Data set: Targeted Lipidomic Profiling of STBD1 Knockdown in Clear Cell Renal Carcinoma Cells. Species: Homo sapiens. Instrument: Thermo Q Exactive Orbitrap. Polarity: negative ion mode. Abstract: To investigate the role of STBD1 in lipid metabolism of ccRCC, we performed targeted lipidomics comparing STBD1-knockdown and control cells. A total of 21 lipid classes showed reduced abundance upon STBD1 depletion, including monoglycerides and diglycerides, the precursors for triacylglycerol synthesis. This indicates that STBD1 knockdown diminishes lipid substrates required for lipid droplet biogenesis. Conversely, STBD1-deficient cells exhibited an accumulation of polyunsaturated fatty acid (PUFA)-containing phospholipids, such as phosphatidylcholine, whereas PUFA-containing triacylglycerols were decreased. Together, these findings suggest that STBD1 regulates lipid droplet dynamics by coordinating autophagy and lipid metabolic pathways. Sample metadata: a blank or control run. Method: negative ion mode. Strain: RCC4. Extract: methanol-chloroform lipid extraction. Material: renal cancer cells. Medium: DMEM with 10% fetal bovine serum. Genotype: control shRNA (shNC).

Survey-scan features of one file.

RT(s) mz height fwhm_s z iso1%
980 454.9274 1.1e4 29 - -
980 566.9017 1.1e4 27 - -
980 223.0973 1.1e4 28 - -
980 312.2264 1.1e4 8 - -
980 494.8187 1.1e4 48 - -
981 494.8360 1.8e4 215 - -
981 359.8765 1.4e4 29 - -
981 506.8615 1.3e4 52 - -
981 225.0767 1.2e4 22 - -
985 554.1174 1.9e4 24 - -
985 540.7514 1.3e4 24 - -
985 653.8184 1.3e4 20 - -
985 461.8817 1.2e4 30 - -
985 624.8634 1.2e4 14 - -
985 575.8023 1.2e4 19 - -
985 237.1082 1.1e4 59 - -
986 568.8404 7.5e4 30 - -
986 714.8440 5.1e4 29 - -
986 516.8263 1.7e4 8 - -
986 718.8557 1.7e4 24 - -
986 497.8474 1.6e4 78 - -
986 702.5162 1.4e4 62 - -
986 784.8293 1.4e4 24 - -
986 529.8694 1.3e4 38 - -
986 509.8114 1.2e4 24 - -
986 596.8398 1.1e4 24 - -
988 716.8419 2.4e4 22 - -
988 585.8304 1.9e4 54 - -
988 608.7391 1.5e4 24 - -
988 232.9314 1.5e4 22 - -
988 824.7699 1.3e4 27 - -
988 655.8153 1.3e4 9 - -
988 822.7296 1.3e4 27 - -
988 255.9219 1.3e4 59 - -
988 412.8080 1.2e4 46 - -
988 219.8784 1.2e4 22 - -
988 283.1553 1.2e4 30 - -
988 665.8438 1.2e4 19 - -
988 327.2542 1.1e4 73 - -
988 489.2780 1.1e4 20 - -
988 752.7445 1.0e4 11 - -
990 226.9624 1.7e4 38 - -
991 638.8251 4.1e4 29 - -
991 774.8003 2.1e4 65 - -
991 517.8429 2.0e4 75 - -
991 587.8278 1.4e4 24 - -
991 860.8471 1.2e4 24 - -
993 393.8938 1.6e4 49 - -
993 918.8067 1.1e4 24 - -
994 570.8375 5.4e4 30 - -
994 1460.0582 2.5e4 11 1 76
994 390.8811 2.1e4 6 - -
994 652.8022 1.4e4 19 - -
994 383.8651 1.3e4 57 - -
994 250.1447 1.3e4 54 - -
994 365.8884 1.2e4 27 - -
994 900.7468 1.1e4 13 - -
996 230.8997 3.3e4 19 - -
996 220.1466 2.1e4 45 - -
996 280.8269 1.6e4 24 - -
996 804.5761 1.4e4 28 - -
996 497.1385 1.3e4 40 - -
996 220.8710 1.3e4 33 - -
996 207.1022 1.3e4 48 - -
996 297.8232 1.2e4 38 - -
996 740.8466 1.2e4 16 - -
996 216.9336 1.1e4 11 - -
997 500.8531 8.8e4 54 - -
997 480.7953 2.1e4 37 - -
997 223.8391 1.8e4 41 - -
997 731.8335 1.5e4 24 - -
997 299.0023 1.5e4 54 - -
997 579.8720 1.4e4 21 - -
997 375.9102 1.3e4 61 - -
997 488.8841 1.0e4 11 - -
999 248.9836 2.2e4 22 - -
999 449.8557 2.1e4 27 - -
999 381.8682 1.8e4 13 - -
999 493.2423 1.4e4 148 - -
999 346.8174 1.3e4 16 - -
999 606.7409 1.0e4 16 - -
1001 694.7861 3.0e4 11 - -
1001 648.8544 2.6e4 32 - -
1001 762.7734 1.9e4 25 - -
1001 832.7584 1.7e4 54 - -
1001 414.8049 1.6e4 43 - -
1001 303.1453 1.5e4 22 - -
1001 720.7890 1.4e4 19 - -
1001 610.7352 1.3e4 19 - -
1001 472.7632 1.2e4 9 - -
1001 752.7444 1.2e4 6 - -
1001 620.7633 1.1e4 14 - -
1001 281.2489 1.0e4 22 - -
1002 686.7543 3.0e4 9 - -
1002 618.7673 2.3e4 40 - -
1002 616.7704 2.2e4 9 - -
1002 548.7830 2.0e4 25 - -
1002 564.8203 1.4e4 25 - -
1002 313.2021 1.3e4 97 - -
1002 484.7896 1.1e4 22 - -
1002 514.1633 1.0e4 9 - -
1004 580.8664 4.2e4 30 - -
1004 877.6634 3.2e4 37 1 72
1004 329.2334 1.2e4 51 - -
1004 205.0504 1.0e4 24 - -
1005 283.1706 8.0e4 270 - -
1005 339.2331 5.9e4 287 - -
1005 701.5128 3.1e4 119 - -
1005 339.2006 2.5e4 33 - -
1005 362.1671 1.7e4 16 - -
1005 522.1959 1.6e4 27 - -
1005 309.2074 1.5e4 120 - -
1005 699.4979 1.4e4 16 - -
1005 233.9303 1.3e4 41 - -
1005 423.3269 1.2e4 14 - -
1005 225.0767 1.1e4 20 - -
1005 1665.9561 1.0e4 32 - -
1007 221.8422 7.5e4 197 - -
1007 308.9164 6.9e4 163 - -
1007 377.2730 5.4e4 11 1 20
1007 453.9266 3.6e4 13 1 33
1007 241.1444 2.6e4 41 - -
1007 385.9391 2.4e4 16 - -
1007 1365.9745 2.3e4 34 - -
1007 306.9375 2.1e4 11 - -
1007 228.1602 2.1e4 41 - -
1007 402.8850 1.7e4 16 - -
1007 210.9493 1.6e4 149 - -
1007 219.0871 1.6e4 159 - -
1007 208.0975 1.6e4 22 - -
1007 325.2025 1.5e4 244 - -
1007 342.2367 1.3e4 14 - -
1007 270.1583 1.2e4 27 - -
1007 230.9556 1.2e4 16 - -
1007 299.9609 1.2e4 8 - -
1007 405.2679 1.2e4 44 - -
1007 254.0014 1.1e4 13 - -
1008 219.8452 9.9e4 218 - -
1008 313.2388 7.0e4 310 1 23
1008 221.0244 5.8e4 14 - -
1008 241.9464 2.9e4 9 - -
1008 211.0973 2.6e4 24 - -
1008 239.1287 2.2e4 165 - -
1008 257.1395 2.0e4 36 - -
1008 209.0816 1.7e4 67 - -
1008 231.8710 1.7e4 22 - -
1008 251.0924 1.6e4 236 - -
1008 332.9221 1.6e4 21 - -
1008 239.0923 1.4e4 86 - -
1008 317.1607 1.3e4 17 - -
1008 285.2437 1.2e4 123 - -
1008 206.0819 1.1e4 59 - -
1010 371.9012 5.0e4 30 - -
1010 338.1976 4.5e4 14 - -
1010 344.1357 3.6e4 84 - -
1010 230.0487 2.3e4 13 - -
1010 267.8481 2.0e4 71 - -
1010 213.0553 1.7e4 16 - -
1010 269.1395 1.5e4 210 - -
1010 239.1650 1.5e4 25 - -
1010 396.8914 1.5e4 14 - -
1010 217.1441 1.2e4 13 - -
1010 327.1811 1.2e4 14 - -
1010 356.9112 1.2e4 32 - -
1010 217.8497 1.1e4 17 - -
1010 335.0515 1.1e4 35 - -
1012 236.1052 9.8e4 267 - -
1012 364.8779 9.5e4 221 - -
1012 298.8875 8.6e4 222 - -
1012 367.2644 7.0e4 220 1 29
1012 675.4974 5.6e4 163 - -
1012 240.9285 5.3e4 71 - -
1012 378.1537 3.6e4 11 - -
1012 207.1386 2.6e4 22 - -
1012 309.1715 1.8e4 172 - -
1012 382.2836 1.7e4 108 - -
1012 213.0765 1.7e4 13 - -
1012 443.8977 1.7e4 145 - -
1012 1565.9619 1.5e4 230 - -
1012 718.8553 1.4e4 8 - -
1012 385.9526 1.4e4 20 - -
1012 249.1494 1.3e4 25 - -
1012 322.8935 1.1e4 11 - -
1012 666.0602 1.1e4 16 - -
1013 215.1649 2.1e4 64 - -
1013 458.8682 2.1e4 22 - -
1013 708.8270 1.8e4 6 - -
1013 210.0769 1.5e4 107 - -
1013 566.9008 1.4e4 6 - -
1013 390.8812 1.2e4 76 - -
1013 222.1577 1.1e4 14 - -
1015 706.8125 3.1e4 81 - -
1015 716.8419 2.0e4 45 - -
1015 313.1658 1.3e4 57 - -
1015 438.8747 1.3e4 17 - -
1015 299.1866 1.2e4 70 - -
1015 797.6038 1.2e4 73 - -
1016 656.8856 6.7e4 62 - -
1016 714.8441 5.1e4 57 - -
1016 343.2493 1.6e4 59 - -
1016 731.8343 1.2e4 62 - -
1018 792.8604 2.2e4 18 - -
1018 281.1759 1.4e4 81 - -
1020 772.8027 2.9e4 46 - -
1020 594.8431 2.2e4 29 - -
1020 576.7829 1.2e4 18 - -
1020 361.8727 1.0e4 10 - -
1021 511.8845 1.6e4 96 - -
1021 461.8817 1.6e4 49 - -
1021 654.7988 1.1e4 27 - -
1023 646.8569 7.6e4 67 - -
1023 704.8154 4.3e4 76 - -
1023 919.7104 4.1e4 25 1 67
1023 782.8315 3.2e4 51 - -
1023 674.7291 1.0e4 11 - -
1024 652.8022 1.7e4 49 - -
1024 203.0921 1.3e4 21 - -
1024 436.8601 1.2e4 43 - -
1024 1165.9875 1.2e4 18 - -
1026 860.8475 1.8e4 26 - -
1026 220.8771 1.7e4 206 - -
1026 340.9405 1.7e4 21 - -
1026 496.8332 1.3e4 51 - -
1026 240.8707 1.2e4 18 - -
1026 219.0661 1.1e4 22 - -
1026 287.2230 1.1e4 86 - -
1026 297.8234 1.1e4 14 - -
1026 504.8474 1.1e4 82 - -
1026 208.0976 1.0e4 14 - -
1028 381.2803 5.1e4 224 - -
1028 718.8553 1.3e4 19 - -
1028 674.4851 1.2e4 38 - -
1028 237.1083 1.1e4 13 - -
1028 529.8691 1.1e4 19 - -
1031 840.7897 1.5e4 73 - -
1031 420.8971 1.3e4 43 - -
1031 362.1671 1.2e4 32 - -
1032 270.1583 1.5e4 158 - -
1032 207.1023 1.2e4 21 - -
1034 565.8347 1.1e4 51 - -
1036 908.7777 1.7e4 46 - -
1036 562.1492 1.6e4 70 - -
1036 575.8016 1.3e4 17 - -
1036 271.1554 1.1e4 26 - -
1037 774.8002 1.9e4 83 - -
1037 743.4848 1.4e4 29 - -
1037 987.7911 1.3e4 22 1 94
1039 216.8793 1.0e4 57 - -
1042 269.1550 5.3e4 275 - -
1042 358.8611 1.3e4 193 - -
1042 335.0517 1.3e4 41 - -
1042 211.0610 1.1e4 33 - -
1042 518.8239 1.1e4 14 - -
1044 552.1206 3.0e4 74 - -
1044 663.8471 1.7e4 37 - -
1044 202.1162 1.2e4 24 - -
1044 497.1388 1.2e4 18 - -
1044 249.1495 1.1e4 30 - -
1045 378.2762 1.1e4 27 - -
1045 918.8068 1.1e4 10 - -
1047 285.1709 1.4e4 171 - -
1048 805.6235 1.4e4 17 - -
1048 219.8784 1.4e4 86 - -
1048 221.0818 1.1e4 27 - -
1048 643.8503 1.0e4 32 - -
1050 312.2053 5.1e4 283 - -
1050 328.1688 1.7e4 61 - -
1050 832.7590 1.4e4 59 - -
1050 489.2779 1.1e4 8 - -
1053 516.8265 1.5e4 125 - -
1055 579.8720 1.1e4 83 - -
1056 653.8181 1.8e4 41 - -
1056 812.7013 1.4e4 30 - -
1056 429.2814 1.4e4 59 - -
1056 645.7862 1.4e4 51 - -
1056 426.8482 1.3e4 59 - -
1058 405.2681 1.9e4 35 - -
1058 1101.8771 1.7e4 33 - -
1058 655.8150 1.2e4 54 - -
1058 371.8394 1.2e4 56 - -
1058 223.0974 1.2e4 13 - -
1059 820.7331 1.3e4 22 - -
1061 529.8690 1.5e4 38 - -
1061 343.2493 1.1e4 17 - -
1063 514.1633 1.5e4 19 - -
1063 508.7952 1.1e4 29 - -
1063 565.1263 1.1e4 14 - -
1063 565.7728 1.0e4 24 - -
1064 474.3100 1.4e4 59 - -
1064 576.7825 1.3e4 27 - -
1064 380.2718 1.3e4 116 - -
1064 799.8219 1.1e4 13 - -
1064 564.1472 1.1e4 25 - -
1064 526.2188 1.0e4 19 - -
1066 554.1175 2.2e4 64 - -
1066 505.1375 1.3e4 48 - -
1066 297.1711 1.2e4 27 - -
1067 375.9105 1.1e4 36 - -
1067 329.1527 1.1e4 17 - -
1067 890.7165 1.1e4 24 - -
1067 313.2021 1.1e4 14 - -
1069 830.7613 1.6e4 21 - -
1069 711.7759 1.0e4 25 - -
1069 210.8420 1.0e4 28 - -
1070 213.0149 1.8e4 121 - -
1070 239.1651 1.5e4 38 - -
1070 643.7894 1.4e4 51 - -
1070 518.8236 1.2e4 18 - -
1070 210.0769 1.1e4 32 - -
1070 312.8848 1.0e4 22 - -
1070 596.8402 1.0e4 11 - -
1070 561.8404 1.0e4 22 - -
1072 448.8393 1.4e4 35 - -
1072 734.6844 1.1e4 30 - -
1072 586.8115 1.1e4 38 - -
1072 497.1062 1.1e4 14 - -
1072 488.8845 1.1e4 24 - -
1072 572.8336 1.1e4 16 - -
1072 212.1289 1.0e4 16 - -
1074 673.8755 1.3e4 75 - -
1075 503.1408 1.6e4 52 - -
1075 436.8597 1.4e4 100 - -
1077 227.1650 1.8e4 74 - -
1077 635.7573 1.3e4 48 - -
1077 756.7403 1.1e4 26 - -
1079 230.8996 3.2e4 179 - -
1079 271.1553 1.3e4 155 - -
1079 567.7700 1.3e4 82 - -
1079 429.2803 1.3e4 18 - -
1079 506.1315 1.2e4 45 - -
1080 299.1866 1.4e4 139 - -
1080 277.1446 1.3e4 169 - -
1080 367.2448 1.3e4 43 - -
1082 255.8222 8.7e4 136 - -
1082 317.1607 1.2e4 54 - -
1082 832.7581 1.1e4 24 - -
1082 460.7379 1.0e4 19 - -
1083 257.8192 9.5e4 130 - -
1083 239.1651 1.2e4 8 - -
1083 461.8815 1.2e4 34 - -
1083 497.7857 1.1e4 24 - -
1085 229.1807 2.1e4 108 - -
1085 205.0504 1.0e4 27 - -
1086 489.2778 1.1e4 35 - -
1088 239.0923 1.2e4 15 - -
1090 335.0516 1.1e4 15 - -
1091 421.2269 1.0e5 37 - -
1091 212.8492 3.3e4 50 - -
1091 214.7828 3.1e4 34 - -
1091 279.1638 2.5e4 16 - -
1091 210.8482 2.4e4 6 - -
1091 206.8504 2.1e4 59 - -
1091 350.1257 2.0e4 70 - -
1091 248.9860 1.9e4 23 - -
1091 223.9843 1.3e4 39 - -
1091 259.9359 1.2e4 15 - -
1091 222.1577 1.2e4 66 - -
1091 208.8486 1.2e4 6 - -
1093 259.8162 3.2e4 106 - -
1093 225.1493 1.5e4 258 - -
1093 385.9531 1.4e4 35 - -
1095 241.1080 1.8e4 279 - -
1095 284.1739 1.5e4 188 - -
1095 329.1527 1.2e4 107 - -
1095 218.7782 1.2e4 23 - -
1095 493.2423 1.1e4 29 - -
1095 602.7036 1.1e4 8 - -
1096 351.1348 2.7e4 162 - -
1096 422.2303 2.3e4 41 - -
1096 216.7803 2.3e4 68 - -
1096 206.0819 1.2e4 37 - -
1096 805.6233 1.1e4 26 - -
1098 329.2336 1.4e4 153 - -
1099 443.3015 1.6e4 160 - -
1099 402.7791 1.4e4 49 - -
1099 295.1553 1.1e4 11 - -
1101 522.6902 1.4e4 125 - -
1101 311.1689 1.3e4 31 - -
1103 496.1029 5.8e4 151 - -
1103 212.7854 1.6e4 63 - -
1103 210.0769 1.2e4 26 - -
1103 324.7629 1.0e4 18 - -
1104 239.1651 1.5e4 86 - -
1104 452.7061 1.4e4 115 - -
1104 249.1496 1.2e4 16 - -
1104 267.1604 1.1e4 68 - -
1106 419.1222 1.6e4 160 - -
1106 384.7185 1.3e4 24 - -
1106 497.7855 1.1e4 10 - -
1108 201.8016 4.1e4 73 - -
1108 344.8203 2.2e4 66 - -
1108 243.7551 1.8e4 49 - -
1108 326.7598 1.8e4 96 - -
1108 287.2230 1.5e4 46 - -
1108 587.8281 1.2e4 20 - -
1108 431.7950 1.1e4 23 - -
1109 268.8011 6.2e4 143 - -
1109 557.7412 1.1e4 23 - -
1109 368.8720 1.1e4 26 - -
1109 250.1448 1.0e4 23 - -
